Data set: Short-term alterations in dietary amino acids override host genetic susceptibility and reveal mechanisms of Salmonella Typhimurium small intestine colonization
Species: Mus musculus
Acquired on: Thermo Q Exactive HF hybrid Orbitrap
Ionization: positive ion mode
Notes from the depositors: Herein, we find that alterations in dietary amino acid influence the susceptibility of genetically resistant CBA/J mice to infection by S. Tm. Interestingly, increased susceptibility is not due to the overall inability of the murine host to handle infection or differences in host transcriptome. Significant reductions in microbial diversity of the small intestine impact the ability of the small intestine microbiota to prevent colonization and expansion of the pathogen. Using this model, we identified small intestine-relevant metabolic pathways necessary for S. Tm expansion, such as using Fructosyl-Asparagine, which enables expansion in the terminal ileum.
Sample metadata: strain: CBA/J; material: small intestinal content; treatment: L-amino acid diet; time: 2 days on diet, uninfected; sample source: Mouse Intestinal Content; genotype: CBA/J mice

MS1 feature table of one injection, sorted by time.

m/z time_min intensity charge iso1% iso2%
74.0964 6.14 2.6e6 - - -
452.1425 6.14 1.0e6 1 20 -
389.1316 6.14 3.3e6 - - -
244.0791 6.14 1.2e6 - - -
226.0450 6.15 1.1e6 1 10 -
347.0946 6.15 1.0e6 1 12 -
381.0432 6.15 8.4e5 1 10 -
74.0964 6.17 2.4e6 - - -
436.1403 6.17 7.8e5 1 19 -
299.0951 6.17 7.1e5 - - -
138.0526 6.17 1.6e6 - - -
226.9513 6.17 1.5e6 - - -
72.0807 6.18 4.2e6 - - -
390.1607 6.18 5.5e5 - - -
275.0975 6.19 6.3e5 1 15 -
434.1246 6.19 3.5e6 1 15 -
412.1426 6.19 1.6e6 1 19 -
165.1313 6.19 8.8e5 - - -
201.0522 6.19 8.4e5 1 8 -
162.0501 6.20 1.9e6 - - -
571.1699 6.20 1.4e6 1 19 -
639.1571 6.20 6.7e5 1 38 -
223.0340 6.20 6.1e5 - - -
707.1444 6.20 5.5e5 1 37 -
126.0219 6.21 3.8e6 - - -
638.0866 6.21 1.0e6 1 20 -
193.1509 6.21 9.8e5 - - -
502.1120 6.21 1.6e6 1 18 -
569.0290 6.21 1.4e6 - - -
148.0038 6.21 1.4e6 - - -
570.0994 6.21 1.2e6 1 15 -
706.0739 6.21 6.9e5 1 19 16
771.9202 6.21 6.3e5 - - -
433.0542 6.22 1.9e6 1 17 -
501.0415 6.22 1.8e6 - - -
637.0163 6.22 9.5e5 - - -
703.9331 6.22 8.2e5 - - -
705.0035 6.22 8.0e5 1 17 -
298.0247 6.22 6.0e5 - - -
363.9963 6.23 3.0e6 1 11 -
148.0038 6.24 3.7e6 - - -
431.9838 6.24 3.3e6 1 10 -
294.9387 6.24 2.9e6 1 6 -
499.9711 6.24 2.3e6 1 16 5
498.9008 6.24 2.3e6 1 9 5
372.1026 6.24 2.0e6 1 20 -
566.8883 6.24 1.6e6 1 10 -
567.9586 6.24 1.4e6 1 15 -
635.9458 6.24 1.1e6 1 14 -
411.1134 6.24 7.9e5 1 21 -
508.0776 6.24 5.7e5 - - -
440.0900 6.24 8.4e5 - - -
443.0056 6.24 8.1e5 - - -
702.8628 6.24 6.9e5 1 20 -
634.8754 6.24 9.4e5 1 13 -
510.9931 6.24 7.2e5 - - -
307.0308 6.25 1.5e6 - - -
375.0181 6.25 1.3e6 - - -
227.9547 6.25 1.1e6 - - -
509.9227 6.26 1.2e6 1 9 8
116.0729 6.26 9.5e5 - - -
373.9477 6.27 2.5e6 1 6 5
441.9352 6.27 1.8e6 - - -
577.9099 6.27 8.3e5 - - -
645.8972 6.27 5.9e5 - - -
237.9731 6.28 3.6e6 1 4 4
116.0729 6.28 6.4e5 - - -
384.9695 6.29 8.2e5 - - -
452.9569 6.29 6.4e5 - - -
316.9822 6.30 9.5e5 - - -
639.2740 6.30 8.6e5 1 42 9
617.2922 6.31 3.0e6 1 30 7
868.4379 6.34 6.8e5 2 105 -
858.4496 6.36 7.4e5 1 16 -
381.0503 6.36 7.7e5 1 16 -
857.4469 6.37 1.4e6 2 95 -
187.1078 6.39 1.4e6 - - -
203.1391 6.40 1.2e6 1 10 -
676.3736 6.41 9.7e5 - - -
779.4480 6.41 5.3e5 - - -
559.3084 6.41 8.5e5 - - -
187.1078 6.42 3.5e6 - - -
389.1317 6.42 3.3e6 1 18 2
585.4081 6.42 1.7e6 1 33 -
676.8752 6.42 7.6e5 - - -
118.0861 6.43 2.4e6 - - -
401.2870 6.43 2.1e6 1 19 -
533.2717 6.44 9.5e5 - - -
366.0948 6.44 9.1e5 - - -
294.1422 6.44 6.2e5 - - -
118.0861 6.45 2.3e6 - - -
497.1335 6.45 9.0e5 1 20 -
662.3538 6.45 5.7e5 1 33 -
556.2573 6.45 5.4e5 - - -
282.1423 6.46 1.5e6 1 14 -
205.0683 6.46 2.7e6 1 6 -
302.1110 6.46 6.0e5 1 19 -
349.1392 6.47 7.6e5 1 19 -
272.1603 6.47 7.5e5 - - -
312.1528 6.47 2.2e6 1 14 -
555.2536 6.47 2.1e6 - - -
260.1604 6.47 1.2e6 1 16 -
539.2798 6.47 1.0e6 1 23 -
468.2427 6.47 5.7e5 1 23 -
365.1795 6.47 5.6e5 1 19 -
290.1709 6.48 1.5e6 - - -
316.1866 6.48 9.6e5 - - -
118.0861 6.48 2.2e6 - - -
383.1157 6.48 6.7e5 - - -
517.2979 6.48 5.7e5 1 27 -
339.1637 6.48 1.1e6 - - -
331.1973 6.48 8.5e5 - - -
330.1434 6.48 7.9e5 1 20 -
407.2650 6.48 7.2e5 1 21 -
592.3063 6.49 3.9e6 - - -
233.1496 6.49 1.0e6 1 13 -
570.3244 6.50 3.9e6 1 24 -
384.1147 6.50 2.9e6 1 16 -
311.1316 6.50 1.7e6 1 6 -
383.1898 6.50 7.1e5 - - -
353.1792 6.50 5.6e5 1 17 -
198.0972 6.51 5.7e5 - - -
268.1267 6.51 2.6e6 1 11 -
118.0861 6.51 2.2e6 - - -
593.3100 6.52 1.1e6 - - -
295.1288 6.52 6.0e5 - - -
906.4406 6.53 7.9e5 1 43 -
301.1504 6.53 6.7e5 - - -
246.1448 6.53 3.1e6 1 12 -
343.1974 6.53 8.2e5 - - -
547.1434 6.53 8.0e5 1 20 -
698.3713 6.54 6.8e5 - - -
523.2850 6.55 1.0e6 1 24 -
501.3029 6.55 1.0e6 1 28 -
464.2173 6.55 7.5e5 - - -
326.1685 6.56 5.8e5 1 16 -
317.1819 6.56 5.7e5 - - -
74.0964 6.56 3.2e6 - - -
304.1865 6.56 8.5e5 1 18 -
359.2286 6.57 7.9e5 - - -
402.2345 6.58 2.0e6 - - -
280.1291 6.58 8.1e5 - - -
424.2163 6.59 1.2e6 1 20 -
637.8659 6.59 1.8e6 2 78 -
573.3968 6.60 6.3e5 1 29 -
403.2185 6.60 5.3e5 - - -
332.1813 6.60 1.3e6 1 16 -
267.1338 6.60 1.0e6 - - -
337.1503 6.61 1.5e6 1 19 -
544.2411 6.61 8.2e5 1 21 -
953.6020 6.62 3.6e6 1 49 16
359.1323 6.62 9.7e5 1 18 -
522.2593 6.62 7.0e5 1 28 -
446.2606 6.63 5.5e5 1 20 -
251.1059 6.63 5.5e5 1 12 -
477.8065 6.64 2.7e6 2 30 -
504.3178 6.64 1.5e6 1 32 -
219.1339 6.64 2.4e6 1 12 -
494.2601 6.64 1.0e6 - - -
253.1182 6.64 9.0e5 - - -
474.2557 6.64 5.6e5 - - -
312.1527 6.65 7.6e5 1 18 -
623.3631 6.65 1.4e6 2 66 -
317.1399 6.65 1.1e6 - - -
302.1708 6.65 1.1e6 - - -
510.3032 6.65 7.3e5 1 36 -
595.3559 6.65 5.4e5 1 26 -
581.2902 6.66 7.6e5 - - -
383.1156 6.66 7.2e5 - - -
645.4373 6.66 6.0e5 - - -
644.4336 6.67 1.6e6 - - -
290.1709 6.67 9.6e5 1 15 -
258.1335 6.67 8.9e5 - - -
357.2129 6.67 8.6e5 1 14 -
73.5370 6.67 7.8e5 - - -
634.3542 6.67 6.3e5 - - -
248.1492 6.67 6.2e5 - - -
559.3081 6.67 5.9e5 1 20 -
344.1814 6.67 2.2e6 1 18 -
230.1387 6.67 7.7e5 1 16 -
379.1948 6.68 5.6e5 - - -
373.2807 6.68 1.8e6 1 19 -
897.5491 6.68 9.7e5 1 30 -
498.3396 6.68 9.1e5 - - -
247.1288 6.69 5.3e5 - - -
704.4370 6.69 6.2e5 1 37 -
332.1102 6.69 5.5e5 1 17 -
897.0475 6.69 1.1e6 1 50 -
257.1494 6.69 9.7e5 1 14 -
207.0798 6.70 6.1e5 - - -
387.2235 6.70 5.4e5 1 20 -
745.4069 6.71 1.4e6 - - -
660.3382 6.71 1.3e6 1 37 -
333.1591 6.71 9.9e5 1 12 -
318.1658 6.71 9.4e5 1 16 -
756.3980 6.71 9.2e5 2 87 -
745.9087 6.72 1.1e6 2 58 -
477.2125 6.73 1.5e6 1 17 -
334.1395 6.73 2.8e6 1 20 -
331.1974 6.73 5.5e5 1 20 -
